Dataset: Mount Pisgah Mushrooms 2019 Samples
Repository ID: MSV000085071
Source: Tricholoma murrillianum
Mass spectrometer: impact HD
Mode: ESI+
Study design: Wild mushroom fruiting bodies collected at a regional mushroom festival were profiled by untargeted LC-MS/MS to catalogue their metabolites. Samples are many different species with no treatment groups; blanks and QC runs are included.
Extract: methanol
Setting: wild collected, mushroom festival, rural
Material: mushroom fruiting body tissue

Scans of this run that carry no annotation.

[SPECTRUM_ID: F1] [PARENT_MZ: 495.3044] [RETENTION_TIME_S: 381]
(211.1299, 1%)
(236.1339, 3%)
(355.2151, 26%)
(356.2211, 6%)
(373.2339, 1%)
(463.2726, 1%)
(480.3604, 1%)
(493.3239, 4%)
(493.3840, 5%)
(495.3034, 100%)

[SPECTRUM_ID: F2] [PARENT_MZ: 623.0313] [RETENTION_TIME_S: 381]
(289.9332, 4%)
(331.9460, 6%)
(393.9664, 15%)
(413.9709, 8%)
(415.9641, 6%)
(455.9830, 15%)
(457.9795, 4%)
(475.9903, 13%)
(477.9846, 26%)
(540.0030, 71%)
(541.0049, 10%)
(558.0155, 24%)
(621.4301, 5%)
(623.0319, 100%)

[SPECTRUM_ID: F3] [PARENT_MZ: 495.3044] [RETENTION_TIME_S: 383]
(123.0926, 1%)
(236.1339, 4%)
(237.1330, 1%)
(355.2180, 31%)
(356.2191, 8%)
(357.1976, 1%)
(357.2259, 1%)
(359.2104, 2%)
(373.2278, 2%)
(463.2757, 2%)
(493.3243, 1%)
(493.3630, 1%)
(495.3045, 100%)

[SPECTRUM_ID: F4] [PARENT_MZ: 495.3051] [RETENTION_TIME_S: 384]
(147.0943, 1%)
(163.0540, 2%)
(236.1353, 6%)
(355.2155, 62%)
(356.2208, 12%)
(357.2192, 3%)
(373.2260, 2%)
(374.2410, 1%)
(463.2730, 1%)
(464.2809, 1%)
(480.3752, 1%)
(493.3206, 1%)
(493.3462, 1%)
(495.3040, 100%)

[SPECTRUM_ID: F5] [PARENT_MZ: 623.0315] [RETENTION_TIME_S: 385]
(331.9425, 6%)
(351.9536, 5%)
(393.9630, 12%)
(413.9706, 9%)
(415.9667, 9%)
(455.9819, 16%)
(457.9758, 4%)
(475.9904, 16%)
(477.9848, 25%)
(478.9891, 4%)
(540.0033, 73%)
(541.0065, 10%)
(558.0137, 18%)
(623.0314, 100%)

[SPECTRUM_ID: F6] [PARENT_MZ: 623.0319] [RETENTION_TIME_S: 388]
(329.9470, 5%)
(331.9418, 5%)
(351.9536, 5%)
(393.9641, 15%)
(413.9698, 10%)
(415.9656, 9%)
(455.9814, 12%)
(457.9789, 5%)
(475.9902, 14%)
(477.9843, 30%)
(540.0019, 85%)
(541.0037, 9%)
(558.0142, 23%)
(623.0323, 100%)

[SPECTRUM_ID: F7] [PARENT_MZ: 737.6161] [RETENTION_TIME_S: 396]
(120.9429, 5%)
(163.9878, 10%)
(184.0538, 33%)
(185.0596, 11%)
(236.1343, 24%)
(456.3636, 8%)
(474.3759, 56%)
(475.3793, 14%)
(480.3641, 5%)
(498.3777, 23%)
(499.3774, 5%)
(599.4997, 11%)
(734.5748, 5%)
(737.6145, 100%)

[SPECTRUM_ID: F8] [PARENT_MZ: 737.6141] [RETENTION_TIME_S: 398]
(163.9880, 8%)
(184.0549, 31%)
(185.0577, 10%)
(236.1346, 25%)
(456.3647, 11%)
(457.3660, 5%)
(474.3750, 71%)
(475.3798, 20%)
(480.3639, 11%)
(498.3775, 29%)
(499.3792, 7%)
(500.3922, 5%)
(599.5007, 11%)
(737.6140, 100%)

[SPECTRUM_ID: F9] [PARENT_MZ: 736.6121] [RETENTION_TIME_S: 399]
(163.9879, 4%)
(184.0546, 51%)
(185.0587, 8%)
(236.1351, 7%)
(456.3615, 4%)
(474.3741, 31%)
(475.3792, 9%)
(476.3804, 2%)
(498.3759, 11%)
(499.3819, 3%)
(574.4959, 3%)
(599.5005, 4%)
(733.5634, 4%)
(736.6113, 100%)

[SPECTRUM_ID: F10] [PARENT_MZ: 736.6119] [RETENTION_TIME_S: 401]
(144.0796, 2%)
(163.9866, 3%)
(184.0545, 38%)
(185.0582, 7%)
(236.1342, 11%)
(456.3654, 4%)
(474.3760, 31%)
(475.3775, 9%)
(480.3669, 5%)
(498.3734, 10%)
(499.3786, 4%)
(599.4993, 4%)
(733.5571, 3%)
(736.6118, 100%)

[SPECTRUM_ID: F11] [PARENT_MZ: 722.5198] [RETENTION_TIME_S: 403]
(120.9420, 1%)
(460.3601, 3%)
(461.3608, 1%)
(482.3104, 1%)
(498.3767, 1%)
(549.4871, 1%)
(577.5186, 2%)
(578.5212, 11%)
(579.5264, 3%)
(621.4858, 1%)
(622.4881, 1%)
(719.4675, 1%)
(720.4736, 1%)
(722.5206, 100%)

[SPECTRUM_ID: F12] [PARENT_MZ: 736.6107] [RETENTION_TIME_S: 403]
(163.9888, 4%)
(184.0546, 34%)
(185.0593, 6%)
(236.1340, 10%)
(456.3640, 5%)
(474.3759, 34%)
(475.3770, 10%)
(480.3681, 3%)
(498.3784, 13%)
(499.3814, 4%)
(577.5186, 2%)
(599.5018, 3%)
(733.5538, 4%)
(736.6105, 100%)

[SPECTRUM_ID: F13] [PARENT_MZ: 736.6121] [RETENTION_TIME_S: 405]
(120.9427, 3%)
(163.9891, 6%)
(184.0551, 28%)
(185.0584, 6%)
(236.1350, 10%)
(456.3644, 4%)
(474.3758, 31%)
(475.3790, 7%)
(476.3805, 3%)
(480.3655, 3%)
(498.3752, 15%)
(499.3772, 4%)
(599.5011, 4%)
(736.6114, 100%)

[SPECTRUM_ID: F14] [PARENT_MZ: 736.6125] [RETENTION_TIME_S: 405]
(163.9879, 4%)
(184.0549, 33%)
(185.0588, 4%)
(236.1348, 14%)
(456.3624, 5%)
(474.3757, 37%)
(475.3784, 12%)
(480.3655, 4%)
(498.3757, 12%)
(499.3842, 3%)
(577.5172, 2%)
(599.4976, 3%)
(733.5458, 3%)
(736.6113, 100%)

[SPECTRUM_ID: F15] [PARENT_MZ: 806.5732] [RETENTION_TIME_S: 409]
(86.0703, 13%)
(146.9604, 97%)
(184.0557, 100%)
(185.0573, 7%)
(601.5201, 38%)
(602.5220, 8%)
(623.5010, 78%)
(624.5054, 43%)
(625.5112, 9%)
(747.4933, 73%)
(748.5008, 31%)
(749.5059, 10%)
(789.5123, 14%)
(806.5748, 99%)

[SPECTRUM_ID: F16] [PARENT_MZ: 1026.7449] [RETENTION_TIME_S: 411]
(293.1993, 36%)
(294.2028, 8%)
(336.2418, 2%)
(354.2552, 3%)
(452.2377, 15%)
(575.5014, 100%)
(576.5053, 41%)
(577.5102, 10%)
(599.5027, 2%)
(712.4877, 3%)
(716.5173, 10%)
(717.5231, 4%)
(719.4625, 2%)
(1026.7513, 3%)

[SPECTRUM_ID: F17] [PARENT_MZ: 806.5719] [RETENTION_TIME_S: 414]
(86.0702, 6%)
(146.9607, 60%)
(184.0553, 50%)
(601.5164, 23%)
(623.5018, 56%)
(624.5056, 23%)
(625.5146, 6%)
(736.5359, 100%)
(737.5382, 47%)
(738.5466, 12%)
(747.4975, 39%)
(748.4963, 18%)
(749.5033, 7%)
(806.5709, 66%)

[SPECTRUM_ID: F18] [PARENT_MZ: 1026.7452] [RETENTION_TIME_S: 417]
(275.1878, 2%)
(293.1998, 28%)
(294.2023, 7%)
(452.2373, 10%)
(453.2403, 3%)
(575.5029, 100%)
(576.5046, 40%)
(577.5123, 9%)
(578.5212, 2%)
(712.4944, 2%)
(713.5013, 2%)
(716.5236, 7%)
(717.5280, 3%)
(1026.7445, 3%)

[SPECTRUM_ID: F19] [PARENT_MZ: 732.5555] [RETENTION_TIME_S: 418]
(120.9422, 6%)
(184.0549, 100%)
(236.1329, 10%)
(474.3755, 38%)
(475.3788, 6%)
(498.3758, 17%)
(575.5035, 6%)
(589.5157, 13%)
(597.4861, 21%)
(598.4873, 9%)
(619.4700, 42%)
(620.4744, 12%)
(717.4506, 23%)
(732.5611, 7%)

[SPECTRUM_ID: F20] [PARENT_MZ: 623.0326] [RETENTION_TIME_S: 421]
(331.9437, 6%)
(353.9457, 4%)
(393.9646, 18%)
(413.9696, 11%)
(415.9679, 9%)
(455.9825, 13%)
(475.9915, 11%)
(477.9860, 22%)
(540.0034, 69%)
(541.0103, 8%)
(558.0145, 21%)
(623.0316, 100%)

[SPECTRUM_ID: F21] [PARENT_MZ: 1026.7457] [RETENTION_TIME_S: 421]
(223.1181, 3%)
(293.1991, 32%)
(294.2039, 5%)
(354.2554, 3%)
(452.2332, 6%)
(453.2360, 2%)
(575.5031, 100%)
(576.5056, 36%)
(577.5134, 8%)
(599.4992, 2%)
(712.4896, 3%)
(716.5228, 9%)
(717.5317, 5%)
(1026.7538, 3%)

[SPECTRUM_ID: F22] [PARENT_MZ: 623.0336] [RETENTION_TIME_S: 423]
(291.9244, 5%)
(331.9434, 5%)
(351.9521, 6%)
(393.9662, 12%)
(413.9702, 10%)
(415.9673, 7%)
(455.9840, 11%)
(457.9818, 5%)
(475.9868, 15%)
(477.9861, 32%)
(540.0028, 69%)
(541.0054, 9%)
(558.0173, 21%)
(623.0302, 100%)

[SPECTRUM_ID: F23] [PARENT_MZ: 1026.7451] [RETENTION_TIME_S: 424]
(163.9882, 2%)
(275.1896, 2%)
(293.2006, 22%)
(294.2029, 6%)
(452.2341, 7%)
(575.5018, 100%)
(576.5061, 37%)
(577.5087, 10%)
(578.5055, 2%)
(712.5051, 3%)
(713.5095, 2%)
(716.5234, 9%)
(717.5189, 4%)
(1026.7556, 3%)

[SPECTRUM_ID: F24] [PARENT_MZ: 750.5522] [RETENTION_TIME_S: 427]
(496.3219, 1%)
(750.5522, 100%)

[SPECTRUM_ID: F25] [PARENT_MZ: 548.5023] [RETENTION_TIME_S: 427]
(83.0595, 5%)
(96.0561, 11%)
(108.0565, 6%)
(122.0717, 7%)
(219.1948, 7%)
(254.2313, 5%)
(259.2306, 9%)
(264.2579, 7%)
(272.2444, 13%)
(276.2566, 100%)
(277.2593, 30%)
(294.2642, 15%)
(546.3869, 8%)
(546.4359, 7%)

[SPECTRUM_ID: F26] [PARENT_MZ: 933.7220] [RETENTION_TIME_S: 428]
(335.2088, 19%)
(336.2110, 5%)
(491.3634, 3%)
(584.4133, 3%)
(587.4671, 3%)
(599.5116, 3%)
(600.5007, 5%)
(653.4769, 8%)
(654.4801, 5%)
(750.5604, 10%)
(751.5599, 3%)
(930.7524, 4%)
(931.7108, 22%)
(933.7213, 100%)

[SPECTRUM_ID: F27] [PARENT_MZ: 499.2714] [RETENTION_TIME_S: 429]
(99.0179, 5%)
(197.0931, 5%)
(223.0852, 4%)
(236.1335, 13%)
(497.3674, 5%)
(499.2724, 100%)

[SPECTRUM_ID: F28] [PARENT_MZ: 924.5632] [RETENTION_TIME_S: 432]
(206.0031, 18%)
(228.0716, 6%)
(290.0292, 39%)
(308.0418, 16%)
(326.0513, 100%)
(327.0543, 10%)
(599.5039, 12%)
(600.5015, 7%)
(621.4819, 14%)
(719.4673, 14%)
(720.4736, 7%)
(762.5078, 7%)
(888.5360, 9%)
(924.5590, 39%)

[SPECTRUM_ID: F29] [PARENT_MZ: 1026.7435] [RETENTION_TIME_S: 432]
(163.9889, 4%)
(241.9126, 5%)
(263.2251, 3%)
(293.1999, 33%)
(294.2016, 6%)
(354.2606, 4%)
(452.2357, 10%)
(575.5037, 100%)
(576.5047, 38%)
(577.5146, 8%)
(712.4910, 4%)
(713.4949, 3%)
(716.5294, 8%)
(1026.7582, 4%)

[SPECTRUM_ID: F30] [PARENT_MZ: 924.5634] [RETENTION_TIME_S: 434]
(206.0026, 9%)
(228.0676, 6%)
(290.0285, 33%)
(291.0332, 6%)
(308.0389, 15%)
(326.0519, 100%)
(327.0541, 10%)
(599.5091, 10%)
(621.4897, 11%)
(719.4596, 11%)
(720.4661, 6%)
(762.5024, 6%)
(888.5351, 7%)
(924.5602, 35%)

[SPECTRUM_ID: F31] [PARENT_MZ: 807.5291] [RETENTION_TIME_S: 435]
(86.0702, 2%)
(146.9619, 10%)
(184.0564, 4%)
(257.0509, 3%)
(337.2664, 4%)
(507.2912, 2%)
(535.2866, 63%)
(536.2896, 18%)
(537.2911, 3%)
(623.5017, 9%)
(624.5035, 4%)
(747.4986, 7%)
(748.4997, 4%)
(807.5274, 100%)

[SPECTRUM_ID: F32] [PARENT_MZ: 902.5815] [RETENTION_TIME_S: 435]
(152.0511, 3%)
(188.0736, 7%)
(220.0210, 7%)
(263.2243, 6%)
(268.0442, 2%)
(286.0571, 5%)
(304.0704, 4%)
(599.5031, 100%)
(600.5058, 44%)
(601.5097, 10%)
(818.5361, 5%)
(819.5337, 2%)
(866.5550, 3%)
(902.5806, 4%)

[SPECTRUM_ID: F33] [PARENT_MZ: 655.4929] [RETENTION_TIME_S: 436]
(179.1239, 4%)
(264.2599, 4%)
(282.2677, 7%)
(283.2693, 4%)
(303.2214, 29%)
(304.2238, 6%)
(305.2379, 4%)
(319.2162, 8%)
(337.2654, 6%)
(375.2447, 5%)
(620.5885, 4%)
(638.6092, 10%)
(653.4714, 7%)
(655.4922, 100%)

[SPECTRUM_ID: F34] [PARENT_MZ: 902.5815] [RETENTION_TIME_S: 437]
(152.0501, 3%)
(188.0742, 8%)
(206.0891, 4%)
(220.0201, 8%)
(263.2254, 4%)
(268.0467, 3%)
(286.0554, 4%)
(599.5043, 100%)
(600.5074, 43%)
(601.5098, 12%)
(818.5358, 4%)
(819.5463, 5%)
(866.5602, 3%)
(902.5783, 3%)

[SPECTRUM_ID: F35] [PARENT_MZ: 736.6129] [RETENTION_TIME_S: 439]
(144.0804, 2%)
(163.9879, 3%)
(184.0546, 3%)
(236.1351, 13%)
(237.1389, 3%)
(262.2386, 3%)
(456.3615, 5%)
(474.3756, 30%)
(475.3775, 10%)
(480.3626, 5%)
(498.3734, 10%)
(499.3773, 3%)
(597.4874, 5%)
(736.6115, 100%)

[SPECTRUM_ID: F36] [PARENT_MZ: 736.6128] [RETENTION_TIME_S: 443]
(163.9867, 2%)
(184.0560, 3%)
(236.1350, 15%)
(237.1383, 2%)
(456.3637, 6%)
(474.3762, 37%)
(475.3779, 9%)
(476.3865, 3%)
(480.3637, 4%)
(498.3758, 13%)
(499.3780, 6%)
(597.4863, 5%)
(599.5040, 4%)
(736.6122, 100%)

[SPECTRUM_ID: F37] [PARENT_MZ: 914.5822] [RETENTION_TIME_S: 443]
(99.0184, 2%)
(109.0762, 2%)
(117.0315, 7%)
(218.0858, 12%)
(263.2244, 7%)
(316.0669, 2%)
(337.2637, 2%)
(599.5030, 100%)
(600.5073, 41%)
(601.5080, 8%)
(910.7292, 2%)
(911.7361, 3%)
(912.7354, 3%)
(914.5757, 2%)

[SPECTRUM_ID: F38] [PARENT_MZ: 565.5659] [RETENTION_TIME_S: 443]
(281.2340, 2%)
(281.2838, 20%)
(282.2671, 100%)
(283.2715, 18%)
(284.2759, 2%)
(299.2943, 31%)
(300.2997, 3%)
(309.3146, 15%)
(310.3009, 97%)
(311.3030, 24%)
(312.3077, 2%)
(327.3279, 23%)
(328.3302, 7%)
(565.5629, 12%)

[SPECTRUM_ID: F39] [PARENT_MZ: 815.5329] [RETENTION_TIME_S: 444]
(181.0667, 1%)
(184.0580, 2%)
(337.2656, 1%)
(338.2667, 1%)
(359.2492, 1%)
(491.2933, 1%)
(507.2837, 1%)
(535.2850, 16%)
(536.2894, 5%)
(537.2899, 1%)
(599.4984, 1%)
(639.4984, 5%)
(640.5016, 2%)
(815.5336, 100%)

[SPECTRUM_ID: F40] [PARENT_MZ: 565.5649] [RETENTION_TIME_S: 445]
(281.2832, 15%)
(282.2675, 100%)
(283.2732, 19%)
(284.2741, 2%)
(299.2942, 33%)
(300.2961, 3%)
(309.3158, 19%)
(310.3002, 92%)
(311.3036, 15%)
(327.3274, 23%)
(328.3260, 5%)
(329.3332, 2%)
(563.4540, 2%)
(565.5690, 8%)

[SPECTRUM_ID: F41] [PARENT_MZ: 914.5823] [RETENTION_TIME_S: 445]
(99.0183, 4%)
(218.0847, 11%)
(219.0911, 4%)
(221.0994, 3%)
(263.2215, 6%)
(337.2670, 4%)
(599.5029, 100%)
(600.5051, 49%)
(601.5092, 7%)
(910.7249, 4%)
(911.5693, 3%)
(911.7363, 12%)
(912.6700, 8%)
(912.7462, 9%)

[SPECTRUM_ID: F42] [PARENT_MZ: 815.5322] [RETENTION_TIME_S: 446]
(217.0172, 1%)
(263.2214, 1%)
(337.2640, 2%)
(338.2685, 1%)
(507.2968, 2%)
(533.4156, 1%)
(535.2855, 22%)
(536.2905, 5%)
(600.5035, 1%)
(639.4949, 5%)
(640.5047, 1%)
(813.5532, 1%)
(813.6123, 1%)
(815.5331, 100%)

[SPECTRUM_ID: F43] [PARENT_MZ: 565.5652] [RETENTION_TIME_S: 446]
(95.0618, 4%)
(109.0756, 3%)
(281.2840, 21%)
(282.2684, 100%)
(283.2679, 19%)
(284.2780, 4%)
(299.2931, 23%)
(300.2981, 5%)
(309.3141, 16%)
(310.3009, 90%)
(311.3027, 25%)
(327.3259, 23%)
(328.3292, 7%)
(565.5673, 9%)

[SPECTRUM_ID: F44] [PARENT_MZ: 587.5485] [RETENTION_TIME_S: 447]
(82.9171, 4%)
(267.1091, 3%)
(558.0087, 2%)
(585.4225, 3%)
(585.4688, 3%)
(587.5493, 100%)

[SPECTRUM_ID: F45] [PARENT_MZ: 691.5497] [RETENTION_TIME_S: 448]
(105.0440, 3%)
(181.1049, 3%)
(263.2237, 4%)
(549.4822, 5%)
(575.4986, 14%)
(576.5076, 3%)
(597.4844, 13%)
(688.4354, 3%)
(688.5084, 6%)
(688.5574, 3%)
(689.3822, 2%)
(689.4518, 4%)
(689.5400, 13%)
(691.5496, 100%)

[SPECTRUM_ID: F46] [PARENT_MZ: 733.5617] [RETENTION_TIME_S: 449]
(184.0551, 19%)
(236.1353, 39%)
(237.1371, 6%)
(456.3687, 10%)
(474.3751, 100%)
(475.3790, 20%)
(480.3634, 6%)
(498.3739, 48%)
(499.3804, 12%)
(575.5003, 8%)
(621.4867, 8%)
(637.4816, 5%)
(731.5629, 6%)
(733.5596, 65%)

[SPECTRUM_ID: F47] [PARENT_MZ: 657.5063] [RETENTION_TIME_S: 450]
(135.0945, 2%)
(145.0782, 2%)
(179.1217, 2%)
(301.2044, 2%)
(303.2219, 5%)
(304.2255, 3%)
(319.2162, 12%)
(320.2229, 2%)
(321.2248, 4%)
(339.2812, 4%)
(359.2498, 2%)
(377.2621, 3%)
(655.4953, 19%)
(657.5079, 100%)

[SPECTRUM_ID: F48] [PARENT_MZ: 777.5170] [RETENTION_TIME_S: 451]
(184.0556, 15%)
(496.3597, 5%)
(497.2686, 7%)
(498.3778, 10%)
(499.3779, 3%)
(535.2841, 9%)
(536.2834, 4%)
(601.4782, 4%)
(758.5963, 27%)
(759.5999, 14%)
(760.6104, 4%)
(774.5967, 7%)
(775.6060, 7%)
(777.5147, 100%)

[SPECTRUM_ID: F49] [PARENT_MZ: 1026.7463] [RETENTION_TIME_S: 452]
(163.9922, 3%)
(293.1982, 27%)
(354.2568, 5%)
(436.2706, 4%)
(452.2401, 9%)
(575.5004, 100%)
(576.5057, 48%)
(577.5046, 9%)
(597.4940, 4%)
(712.4829, 4%)
(716.5278, 8%)
(717.5261, 4%)

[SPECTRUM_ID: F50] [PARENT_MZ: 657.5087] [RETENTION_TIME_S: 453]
(161.1159, 1%)
(301.2057, 2%)
(303.2207, 1%)
(319.2149, 10%)
(320.2134, 3%)
(339.2798, 5%)
(340.2833, 1%)
(361.2625, 1%)
(375.2431, 3%)
(561.4854, 1%)
(655.4036, 1%)
(655.4921, 11%)
(655.5594, 2%)
(657.5073, 100%)

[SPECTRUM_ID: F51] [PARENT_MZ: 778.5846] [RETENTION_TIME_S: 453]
(146.9607, 3%)
(184.0551, 13%)
(498.3756, 1%)
(575.5095, 1%)
(597.4844, 3%)
(603.5350, 2%)
(721.4830, 2%)
(723.4920, 1%)
(758.5981, 5%)
(759.6060, 3%)
(775.5809, 2%)
(775.6255, 1%)
(776.6246, 2%)
(778.5834, 100%)

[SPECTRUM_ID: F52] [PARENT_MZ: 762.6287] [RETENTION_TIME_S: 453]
(184.0551, 67%)
(185.0615, 8%)
(236.1352, 7%)
(482.3840, 5%)
(498.3746, 14%)
(499.3756, 5%)
(500.3940, 22%)
(501.3959, 7%)
(575.5001, 9%)
(603.5305, 8%)
(604.5367, 15%)
(759.5903, 15%)
(760.6155, 11%)
(762.6279, 100%)

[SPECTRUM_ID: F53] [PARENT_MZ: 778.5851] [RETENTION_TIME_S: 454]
(146.9599, 4%)
(184.0548, 17%)
(496.3536, 2%)
(575.4973, 2%)
(597.4848, 4%)
(721.4849, 2%)
(723.4835, 1%)
(739.4238, 2%)
(758.5942, 6%)
(759.6009, 4%)
(775.5969, 3%)
(776.5927, 1%)
(776.6333, 2%)
(778.5847, 100%)

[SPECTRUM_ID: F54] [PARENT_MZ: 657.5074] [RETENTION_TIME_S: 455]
(137.1104, 2%)
(149.1092, 2%)
(237.2078, 2%)
(251.1483, 2%)
(317.2024, 4%)
(319.2142, 10%)
(339.2808, 5%)
(340.2802, 3%)
(375.2410, 7%)
(514.3864, 2%)
(655.4929, 36%)
(655.6246, 2%)
(657.5063, 100%)

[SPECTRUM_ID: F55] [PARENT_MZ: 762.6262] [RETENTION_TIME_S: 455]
(144.0811, 7%)
(184.0547, 100%)
(185.0596, 16%)
(498.3737, 32%)
(500.3869, 26%)
(501.3916, 11%)
(575.5015, 10%)
(576.5062, 9%)
(603.5314, 7%)
(604.5381, 23%)
(759.5817, 20%)
(759.6429, 18%)
(760.6109, 17%)
(762.6274, 94%)

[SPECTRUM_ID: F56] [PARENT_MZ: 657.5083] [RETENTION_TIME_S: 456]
(317.2005, 16%)
(319.2128, 19%)
(320.2120, 4%)
(339.2761, 5%)
(373.2275, 4%)
(375.2395, 7%)
(655.4932, 80%)
(655.6074, 6%)
(657.5070, 100%)

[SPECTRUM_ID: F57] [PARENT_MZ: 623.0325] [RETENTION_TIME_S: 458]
(269.9225, 6%)
(331.9456, 13%)
(351.9509, 12%)
(393.9666, 11%)
(413.9685, 9%)
(415.9658, 10%)
(455.9861, 12%)
(457.9837, 7%)
(475.9881, 18%)
(477.9824, 23%)
(540.0026, 78%)
(541.0101, 10%)
(558.0163, 24%)
(623.0314, 100%)

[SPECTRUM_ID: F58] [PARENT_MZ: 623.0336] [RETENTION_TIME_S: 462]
(331.9427, 9%)
(351.9508, 8%)
(393.9649, 16%)
(413.9711, 7%)
(415.9700, 8%)
(455.9854, 12%)
(457.9777, 4%)
(475.9938, 10%)
(477.9822, 20%)
(540.0031, 69%)
(541.0081, 13%)
(558.0132, 19%)
(621.4154, 5%)
(623.0311, 100%)

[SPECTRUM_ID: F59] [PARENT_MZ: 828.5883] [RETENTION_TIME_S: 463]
(109.0767, 7%)
(236.0146, 26%)
(239.2239, 9%)
(245.2125, 9%)
(263.2253, 10%)
(313.2632, 100%)
(314.2666, 24%)
(337.2646, 74%)
(338.2668, 22%)
(513.2952, 4%)
(575.5014, 61%)
(576.5050, 26%)
(599.4971, 5%)
(621.4884, 7%)

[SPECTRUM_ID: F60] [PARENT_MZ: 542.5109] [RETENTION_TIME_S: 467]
(181.1083, 6%)
(237.1015, 8%)
(240.2523, 8%)
(252.2537, 27%)
(254.2732, 9%)
(266.2707, 31%)
(267.2702, 9%)
(270.2679, 27%)
(271.2679, 9%)
(272.2469, 8%)
(284.2828, 37%)
(506.4907, 16%)
(524.5011, 100%)
(525.5056, 39%)
